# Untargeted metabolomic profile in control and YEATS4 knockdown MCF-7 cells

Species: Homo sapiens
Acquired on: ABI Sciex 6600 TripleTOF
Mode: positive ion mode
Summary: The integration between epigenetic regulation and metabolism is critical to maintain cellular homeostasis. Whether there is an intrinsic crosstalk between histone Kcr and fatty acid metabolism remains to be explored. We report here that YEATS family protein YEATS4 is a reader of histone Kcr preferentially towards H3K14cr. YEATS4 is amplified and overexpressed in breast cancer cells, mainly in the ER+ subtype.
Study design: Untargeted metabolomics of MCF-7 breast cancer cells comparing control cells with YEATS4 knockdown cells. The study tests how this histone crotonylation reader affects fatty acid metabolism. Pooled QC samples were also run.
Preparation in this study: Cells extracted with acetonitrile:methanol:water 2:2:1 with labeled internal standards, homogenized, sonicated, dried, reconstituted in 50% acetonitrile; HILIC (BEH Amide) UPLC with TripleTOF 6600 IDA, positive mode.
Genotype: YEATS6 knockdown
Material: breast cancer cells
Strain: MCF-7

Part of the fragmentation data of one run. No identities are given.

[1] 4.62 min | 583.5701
{"data": [[163.981,21.7],[181.022,10.9],[223.143,10.9],[251.044,32.6],[253.030,10.9],[270.021,43.4],[271.012,54.3],[280.115,10.9],[288.998,43.4],[293.042,10.9],[395.040,32.6],[396.040,43.4],[414.016,100.0],[493.690,21.7]]}

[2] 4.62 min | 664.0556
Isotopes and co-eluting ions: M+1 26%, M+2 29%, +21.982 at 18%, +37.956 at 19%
{"data": [[414.019,100.0],[428.051,4.7],[524.084,3.6],[539.024,4.7]]}

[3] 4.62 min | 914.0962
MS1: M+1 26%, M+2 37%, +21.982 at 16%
{"data": [[288.995,7.6],[414.022,12.7],[539.030,15.0],[664.058,70.1],[789.085,100.0]]}

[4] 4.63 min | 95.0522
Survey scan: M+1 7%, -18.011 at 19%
{"data": [[41.038,3.8],[50.017,5.7],[51.025,26.4],[53.043,5.7],[65.041,7.6],[67.059,3.8],[77.041,100.0],[95.049,3.8]]}

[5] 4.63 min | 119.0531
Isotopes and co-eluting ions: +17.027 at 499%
{"data": [[41.040,3.5],[55.054,16.3],[56.060,28.9],[57.058,4.3],[58.062,4.6],[63.022,5.3],[65.040,100.0],[72.083,5.9],[73.087,18.8],[75.027,3.5],[91.056,73.5],[119.052,3.5]]}

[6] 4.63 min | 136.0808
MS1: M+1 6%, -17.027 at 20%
{"data": [[65.041,18.8],[77.040,6.5],[91.057,100.0],[107.052,22.6],[119.052,3.0]]}

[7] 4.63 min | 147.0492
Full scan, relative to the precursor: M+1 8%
{"data": [[56.051,4.6],[64.929,3.3],[65.040,41.1],[77.041,3.3],[84.082,34.3],[91.056,100.0],[119.053,27.9]]}

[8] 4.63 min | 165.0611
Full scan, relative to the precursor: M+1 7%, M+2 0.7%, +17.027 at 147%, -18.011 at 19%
{"data": [[51.025,4.1],[53.041,8.0],[65.041,5.9],[77.040,51.9],[82.999,21.9],[91.056,46.6],[95.052,100.0],[103.055,4.7],[109.067,6.3],[111.007,11.2],[119.052,32.7],[123.049,23.7]]}

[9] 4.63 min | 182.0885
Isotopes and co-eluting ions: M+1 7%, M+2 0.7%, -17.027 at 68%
{"data": [[77.041,5.7],[91.057,100.0],[95.052,30.8],[107.052,3.3],[119.053,46.6],[123.049,36.2],[136.080,31.2]]}

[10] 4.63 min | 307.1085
{"data": [[77.039,4.0],[91.057,100.0],[95.054,26.8],[107.052,4.5],[118.068,3.0],[119.052,34.9],[123.049,38.3],[136.079,61.3],[147.049,7.1],[165.060,24.7],[182.091,5.4]]}

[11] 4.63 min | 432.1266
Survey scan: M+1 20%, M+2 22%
{"data": [[119.053,12.0],[123.050,31.7],[124.084,4.0],[126.090,4.0],[128.939,4.0],[129.079,4.0],[132.105,4.0],[136.080,100.0],[147.049,38.6],[165.061,60.9],[182.087,30.1],[272.208,8.0],[278.117,8.0],[306.968,8.0]]}

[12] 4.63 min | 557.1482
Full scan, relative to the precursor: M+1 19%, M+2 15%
{"data": [[126.025,9.6],[165.065,4.9],[182.087,100.0],[251.049,10.9],[307.110,17.4],[375.983,3.2],[376.094,3.2],[468.301,3.2],[484.123,3.2]]}

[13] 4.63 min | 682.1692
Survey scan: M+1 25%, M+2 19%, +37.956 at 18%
{"data": [[79.878,21.1],[182.091,75.0],[189.935,10.5],[190.841,10.5],[195.089,10.5],[251.049,76.5],[307.108,100.0],[330.386,21.1],[376.067,52.6],[432.003,21.1],[432.438,21.1],[500.996,21.1],[509.538,21.1],[601.483,21.1]]}

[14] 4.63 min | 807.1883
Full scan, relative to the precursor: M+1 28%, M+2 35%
{"data": [[171.872,33.3],[178.779,33.3],[183.919,33.3],[233.020,66.7],[307.115,66.7],[376.067,66.7],[501.091,100.0],[505.059,66.7],[557.146,100.0],[626.148,100.0],[685.605,66.7],[737.736,66.7],[744.941,66.7],[763.299,66.7]]}

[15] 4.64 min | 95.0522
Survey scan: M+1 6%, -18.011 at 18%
{"data": [[41.040,12.1],[46.068,3.0],[47.920,3.0],[50.018,9.1],[51.026,43.6],[51.935,3.0],[53.039,12.1],[54.035,3.0],[58.921,3.0],[64.046,3.0],[65.045,3.0],[67.059,3.0],[77.042,100.0],[95.051,12.1]]}

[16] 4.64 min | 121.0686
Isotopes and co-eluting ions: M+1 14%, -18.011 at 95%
{"data": [[41.040,12.5],[43.056,12.5],[51.025,12.5],[53.041,12.5],[59.075,8.3],[60.083,4.2],[62.032,4.2],[65.037,12.5],[77.040,100.0],[78.050,12.5],[91.060,12.5],[103.057,16.7],[104.062,16.7],[105.047,8.3]]}

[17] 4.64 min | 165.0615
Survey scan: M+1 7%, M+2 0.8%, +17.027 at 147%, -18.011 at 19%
{"data": [[53.041,5.5],[65.041,8.1],[67.057,4.6],[77.040,54.7],[82.998,18.0],[91.056,42.8],[95.052,100.0],[101.011,3.6],[103.058,6.4],[105.045,3.1],[109.066,4.6],[111.007,14.2],[119.052,33.1],[123.046,28.4]]}

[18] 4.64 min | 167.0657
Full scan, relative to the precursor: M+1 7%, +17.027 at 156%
{"data": [[53.039,5.4],[77.040,15.3],[84.995,15.1],[91.056,21.0],[92.058,7.1],[94.075,10.4],[95.049,37.9],[103.061,9.8],[104.059,75.3],[113.003,16.0],[119.053,8.9],[120.083,8.9],[121.089,100.0],[123.049,8.9]]}

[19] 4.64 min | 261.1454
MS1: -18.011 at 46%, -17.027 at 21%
{"data": [[56.966,35.7],[71.953,17.9],[72.083,17.9],[98.978,44.7],[121.088,26.8],[133.000,93.2],[147.018,35.7],[147.990,61.1],[172.012,35.7],[174.025,44.7],[202.028,44.7],[206.018,100.0],[220.032,26.8],[226.102,26.8]]}

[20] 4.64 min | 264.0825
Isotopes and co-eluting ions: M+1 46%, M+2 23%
{"data": [[83.000,61.3],[85.030,15.6],[87.034,23.4],[91.057,15.6],[98.975,15.6],[99.981,15.6],[102.968,15.6],[111.009,100.0],[136.079,23.4],[159.075,15.6],[189.042,15.6],[190.024,15.6],[200.132,23.4],[203.060,31.2]]}

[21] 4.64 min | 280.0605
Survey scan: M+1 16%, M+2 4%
{"data": [[56.966,39.2],[82.000,14.5],[98.979,100.0],[133.000,38.1],[147.013,21.7],[147.988,93.7],[149.026,20.3],[150.029,22.7],[174.027,38.1],[176.046,20.7],[192.043,16.0],[202.028,47.6],[206.016,68.7],[220.039,81.4]]}

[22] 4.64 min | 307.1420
{"data": [[91.056,4.4],[110.076,5.7],[112.092,6.3],[119.052,17.3],[123.046,33.4],[136.080,100.0],[147.047,17.6],[151.061,9.5],[152.062,6.7],[165.061,92.3],[182.089,36.8],[228.106,6.7],[246.125,4.8],[272.099,6.6]]}

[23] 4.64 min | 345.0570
{"data": [[136.077,4.0],[163.973,100.0],[165.060,3.2],[167.998,4.0],[181.992,4.0],[300.027,11.9],[345.055,4.0]]}

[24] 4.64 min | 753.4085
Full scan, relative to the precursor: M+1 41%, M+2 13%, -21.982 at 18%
{"data": [[156.043,0.8],[161.095,0.8],[163.974,7.3],[168.003,0.8],[169.994,1.5],[181.984,1.5],[185.951,0.8],[213.928,0.8],[226.058,0.8],[234.021,0.8],[300.034,1.5],[572.089,2.3],[751.095,1.5],[753.415,100.0]]}

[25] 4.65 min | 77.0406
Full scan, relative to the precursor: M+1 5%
{"data": [[41.019,42.8],[41.329,50.0],[41.468,50.0],[43.021,42.8],[47.693,50.0],[53.206,50.0],[54.146,50.0],[60.175,50.0],[61.737,50.0],[62.013,50.0],[62.993,50.0],[63.560,50.0],[68.065,100.0],[70.322,50.0]]}

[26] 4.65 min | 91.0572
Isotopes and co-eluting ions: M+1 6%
{"data": [[41.040,12.6],[51.025,5.8],[62.015,3.5],[63.025,7.3],[65.039,100.0],[91.054,28.6]]}

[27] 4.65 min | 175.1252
{"data": [[60.056,16.7],[70.068,100.0],[116.077,3.7],[130.100,6.9]]}

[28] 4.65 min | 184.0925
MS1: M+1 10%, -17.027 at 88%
{"data": [[83.000,27.9],[91.056,100.0],[92.059,27.9],[93.061,25.3],[95.051,23.4],[96.055,13.2],[97.059,13.4],[111.004,17.0],[119.052,25.0],[120.055,11.9],[121.057,40.8],[125.050,31.0],[136.079,29.9],[138.084,33.9]]}

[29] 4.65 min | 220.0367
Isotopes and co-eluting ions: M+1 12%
{"data": [[81.997,40.0],[84.044,40.0],[85.047,60.0],[86.032,40.0],[87.038,40.0],[91.056,60.0],[95.051,40.0],[97.056,40.0],[111.007,40.0],[119.052,60.0],[124.050,40.0],[136.077,60.0],[157.080,100.0],[206.016,80.0]]}

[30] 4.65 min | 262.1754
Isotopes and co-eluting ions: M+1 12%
{"data": [[60.082,9.0],[83.049,3.1],[85.032,100.0],[101.062,5.5],[103.042,13.7],[144.107,6.6]]}

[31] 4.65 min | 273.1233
{"data": [[50.047,6.1],[56.969,17.5],[72.078,6.1],[72.959,15.1],[83.977,6.1],[85.029,15.1],[93.999,6.1],[96.999,6.1],[98.976,6.1],[103.042,6.1],[126.025,19.3],[138.032,12.1],[139.007,23.6],[156.039,100.0]]}

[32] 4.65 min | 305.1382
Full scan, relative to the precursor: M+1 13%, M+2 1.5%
{"data": [[95.060,13.2],[110.075,54.4],[112.089,61.0],[124.080,23.3],[150.060,100.0],[156.081,19.7],[199.092,20.9],[214.104,26.5],[226.106,33.3],[232.116,29.4],[242.100,13.4],[243.133,29.8],[244.116,23.2],[270.099,51.7]]}

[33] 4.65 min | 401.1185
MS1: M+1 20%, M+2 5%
{"data": [[70.067,38.3],[110.072,39.1],[112.092,47.3],[141.106,25.8],[150.059,53.3],[169.103,75.8],[199.092,22.7],[220.036,100.0],[232.120,22.6],[243.131,23.4],[244.114,22.7],[270.094,51.4],[305.133,23.4],[401.119,23.2]]}

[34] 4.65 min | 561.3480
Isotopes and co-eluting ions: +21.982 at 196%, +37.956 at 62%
{"data": [[72.083,20.1],[86.094,20.1],[141.108,40.2],[147.986,20.1],[169.107,20.1],[171.117,20.1],[220.036,40.2],[272.170,50.2],[325.200,78.2],[329.194,30.2],[343.214,90.9],[391.244,30.2],[414.297,40.2],[442.284,100.0]]}

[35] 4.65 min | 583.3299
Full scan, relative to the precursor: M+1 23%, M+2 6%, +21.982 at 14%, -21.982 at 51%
{"data": [[204.064,1.2],[389.348,2.3],[401.121,2.3],[402.124,4.6],[436.266,3.5],[442.295,2.3],[454.095,3.5],[464.262,2.3],[477.577,2.3],[482.284,2.3],[521.327,4.6],[539.304,2.3],[565.325,2.3],[583.333,100.0]]}

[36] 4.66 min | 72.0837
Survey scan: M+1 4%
{"data": [[42.036,100.0],[55.056,11.5],[56.051,39.2],[57.060,61.0],[72.081,3.0]]}

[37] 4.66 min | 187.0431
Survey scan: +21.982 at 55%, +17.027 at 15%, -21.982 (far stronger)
{"data": [[57.060,4.4],[94.992,47.5],[113.003,100.0]]}

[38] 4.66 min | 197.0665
{"data": [[55.051,13.7],[56.965,100.0],[70.957,13.7],[72.086,41.2],[72.960,27.4],[83.979,27.4],[94.011,27.4],[94.989,54.9],[110.035,27.4],[113.001,79.7],[126.027,27.4],[137.061,27.4],[142.955,27.4],[151.093,27.4]]}

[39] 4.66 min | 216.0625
{"data": [[54.985,8.0],[56.966,9.8],[71.954,5.4],[72.958,4.0],[98.978,100.0],[139.011,5.4]]}

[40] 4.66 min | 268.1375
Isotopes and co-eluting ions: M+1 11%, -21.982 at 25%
{"data": [[42.042,3.5],[54.042,3.5],[59.049,3.5],[72.082,6.9],[85.032,6.9],[86.099,6.9],[87.056,6.9],[124.009,6.9],[132.103,6.9],[136.067,55.1],[143.122,6.9],[154.091,6.9],[155.045,100.0],[223.985,10.4]]}

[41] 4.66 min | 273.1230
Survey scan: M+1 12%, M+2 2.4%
{"data": [[56.966,34.0],[72.081,19.6],[72.960,30.6],[93.999,9.8],[97.001,14.7],[98.979,9.8],[108.020,9.8],[110.030,14.7],[126.024,32.3],[138.023,14.7],[141.013,9.8],[155.044,14.7],[156.043,100.0],[174.049,14.7]]}

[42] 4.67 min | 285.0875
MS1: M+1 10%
{"data": [[56.964,10.3],[72.963,5.3],[108.014,4.0],[121.995,62.0],[126.030,6.6],[138.025,4.0],[140.007,100.0],[150.952,5.3],[156.037,45.2],[168.003,96.4],[174.051,4.0],[186.016,4.0],[239.077,21.5],[257.094,4.0]]}

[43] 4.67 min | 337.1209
{"data": [[56.967,10.8],[130.055,44.0],[131.058,18.1],[140.007,14.5],[147.986,42.7],[156.034,29.0],[168.006,14.5],[176.044,14.5],[185.072,14.5],[189.989,14.5],[206.022,14.5],[220.034,100.0],[238.043,14.5],[337.120,14.5]]}

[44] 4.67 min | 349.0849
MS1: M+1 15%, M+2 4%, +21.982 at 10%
{"data": [[56.966,12.1],[132.999,4.1],[147.988,21.6],[168.001,11.7],[174.023,5.8],[176.043,7.2],[179.978,6.7],[202.023,12.9],[206.022,5.9],[220.034,100.0],[238.045,5.9],[304.064,5.0],[331.070,4.5],[349.081,5.4]]}

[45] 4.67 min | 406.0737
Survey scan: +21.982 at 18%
{"data": [[150.952,57.9],[168.008,9.2],[175.934,9.2],[192.963,18.3],[206.977,46.8],[210.973,9.2],[220.032,34.6],[224.994,100.0],[243.004,9.2],[272.996,13.8],[277.119,9.2],[287.011,18.3],[332.038,26.2],[406.071,18.3]]}

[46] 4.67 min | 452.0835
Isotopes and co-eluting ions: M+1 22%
{"data": [[59.922,1.6],[72.069,1.6],[74.894,1.6],[206.985,4.7],[225.000,4.7],[305.128,3.1],[306.111,3.1],[323.042,21.2],[324.164,3.1],[334.997,19.4],[341.027,3.1],[353.010,3.1],[434.073,4.7],[452.082,100.0]]}

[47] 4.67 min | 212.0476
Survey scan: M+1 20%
{"data": [[41.033,25.0],[43.020,25.0],[43.925,25.0],[45.033,25.0],[51.042,25.0],[58.895,25.0],[59.063,25.0],[60.887,25.0],[68.050,25.0],[84.047,50.0],[109.085,50.0],[124.092,100.0],[166.040,75.0],[167.088,50.0]]}

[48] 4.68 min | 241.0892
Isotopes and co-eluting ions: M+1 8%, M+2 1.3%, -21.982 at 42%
{"data": [[82.999,5.9],[98.978,100.0],[123.056,9.0]]}

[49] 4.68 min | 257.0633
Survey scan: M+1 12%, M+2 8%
{"data": [[56.965,6.0],[71.953,3.6],[72.965,3.6],[86.099,3.6],[98.976,100.0],[110.032,3.6],[126.025,4.8],[139.011,7.3],[156.034,19.7],[216.066,3.6]]}

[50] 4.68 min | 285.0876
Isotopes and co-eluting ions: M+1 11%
{"data": [[56.965,20.1],[72.963,5.0],[96.014,5.0],[97.001,5.0],[98.978,13.2],[121.994,64.6],[126.028,6.7],[128.042,5.0],[140.005,97.4],[156.039,46.8],[168.003,100.0],[174.049,6.7],[239.079,15.8],[257.090,13.4]]}

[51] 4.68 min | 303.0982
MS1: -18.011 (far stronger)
{"data": [[56.967,8.1],[83.975,8.1],[84.896,8.1],[110.075,8.1],[112.007,32.5],[121.999,8.1],[124.009,100.0],[138.033,8.1],[140.008,20.2],[142.024,8.1],[156.002,76.4],[168.005,16.2],[174.014,16.2],[229.090,12.1]]}

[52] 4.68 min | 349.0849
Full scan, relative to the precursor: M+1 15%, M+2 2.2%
{"data": [[56.968,4.9],[121.992,4.9],[140.007,6.5],[147.986,36.1],[168.005,13.0],[172.010,6.5],[174.023,6.5],[176.043,8.1],[192.041,10.4],[202.024,14.6],[206.020,8.1],[220.034,100.0],[238.046,8.1],[304.059,6.5]]}

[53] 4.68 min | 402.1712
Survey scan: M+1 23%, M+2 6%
{"data": [[70.067,50.7],[86.099,18.5],[141.108,32.7],[142.113,32.3],[156.034,18.5],[167.999,18.5],[169.101,53.5],[170.110,35.8],[220.038,30.6],[220.996,13.9],[233.151,13.9],[239.085,13.9],[273.124,80.5],[285.083,100.0]]}

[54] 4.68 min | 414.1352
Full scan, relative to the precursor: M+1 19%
{"data": [[121.995,4.0],[140.007,5.3],[156.038,4.0],[168.003,19.4],[224.994,6.6],[239.077,11.9],[273.122,5.3],[285.086,100.0],[297.057,5.3],[303.097,8.3]]}

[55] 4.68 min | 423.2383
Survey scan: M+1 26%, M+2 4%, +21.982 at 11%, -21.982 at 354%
{"data": [[142.053,5.2],[167.999,5.2],[190.106,5.2],[209.098,5.2],[213.063,5.2],[235.119,5.2],[276.173,16.3],[285.091,14.6],[292.040,5.2],[304.172,10.4],[322.189,26.9],[361.238,16.0],[405.233,10.4],[423.238,100.0]]}

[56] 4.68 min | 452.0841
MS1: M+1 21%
{"data": [[41.910,2.9],[80.921,2.9],[89.061,2.9],[165.058,5.8],[322.169,5.8],[323.037,19.9],[323.138,8.6],[334.995,14.4],[361.230,8.6],[405.228,5.8],[423.250,11.5],[434.071,5.8],[444.924,5.8],[452.085,100.0]]}

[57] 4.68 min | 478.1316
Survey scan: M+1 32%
{"data": [[129.106,3.3],[155.808,3.3],[158.086,3.3],[168.003,6.7],[220.036,37.7],[238.046,6.7],[318.976,13.3],[331.083,6.7],[341.046,6.7],[349.084,100.0],[379.219,6.7],[437.106,16.7],[448.019,10.0],[452.067,10.0]]}

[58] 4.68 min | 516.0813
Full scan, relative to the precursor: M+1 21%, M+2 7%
{"data": [[48.072,3.5],[70.069,3.5],[118.088,10.4],[140.057,3.5],[278.973,6.9],[335.005,6.9],[349.092,6.9],[376.899,6.9],[387.034,17.2],[387.136,6.9],[399.168,10.4],[437.103,6.9],[456.098,6.9],[516.088,100.0]]}

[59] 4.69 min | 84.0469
{"data": [[41.042,11.7],[42.036,100.0],[43.055,17.6],[44.020,5.0],[48.032,5.0],[51.948,5.0],[53.047,5.0],[54.005,5.0],[55.925,5.0],[56.052,29.3],[57.035,5.0],[58.944,5.0],[69.058,5.9],[84.047,17.6]]}

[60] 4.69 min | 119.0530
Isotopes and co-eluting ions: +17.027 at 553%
{"data": [[55.057,29.8],[56.059,100.0],[57.058,17.9],[58.062,18.2],[65.040,5.9],[72.083,13.3],[73.087,61.5],[91.056,6.6]]}
